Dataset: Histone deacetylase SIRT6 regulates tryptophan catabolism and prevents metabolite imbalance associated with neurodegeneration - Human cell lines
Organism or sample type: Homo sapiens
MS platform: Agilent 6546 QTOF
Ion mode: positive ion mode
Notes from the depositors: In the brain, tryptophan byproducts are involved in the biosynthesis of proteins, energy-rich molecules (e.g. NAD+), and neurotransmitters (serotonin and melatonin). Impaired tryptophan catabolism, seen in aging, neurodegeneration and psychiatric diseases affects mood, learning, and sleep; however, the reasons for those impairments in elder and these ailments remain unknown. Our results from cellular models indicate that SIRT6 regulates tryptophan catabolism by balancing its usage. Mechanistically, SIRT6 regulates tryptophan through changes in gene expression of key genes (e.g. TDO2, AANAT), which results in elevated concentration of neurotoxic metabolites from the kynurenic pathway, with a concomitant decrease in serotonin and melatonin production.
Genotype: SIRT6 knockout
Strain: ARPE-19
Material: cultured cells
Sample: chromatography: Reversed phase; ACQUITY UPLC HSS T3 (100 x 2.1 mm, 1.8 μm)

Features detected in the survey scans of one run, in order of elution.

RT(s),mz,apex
553,885.567,2.1e4
554,207.159,5.3e4
554,830.404,2.3e4
554,813.808,2.0e4
554,933.001,1.9e4
554,857.065,1.8e4
554,830.250,1.8e4
555,238.141,8.8e4
555,857.031,1.9e4
555,830.342,1.9e4
555,805.211,1.8e4
555,885.532,1.8e4
555,986.176,1.8e4
555,948.855,1.8e4
557,186.221,1.1e5
557,857.095,2.2e4
558,856.968,2.1e4
558,916.172,2.0e4
558,830.311,1.8e4
558,917.965,1.7e4
559,870.321,2.4e4
559,916.103,2.1e4
560,264.144,3.8e4
560,832.715,1.8e4
562,478.106,1.4e5
562,885.632,2.2e4
562,857.160,2.2e4
562,873.312,2.0e4
562,805.153,1.8e4
562,852.567,1.8e4
562,830.282,1.7e4
562,885.572,1.7e4
562,885.598,1.7e4
563,267.120,2.5e4
563,202.216,2.1e4
564,205.060,1.5e5
564,273.167,1.3e5
564,183.078,1.0e5
564,852.549,2.0e4
564,183.086,1.9e4
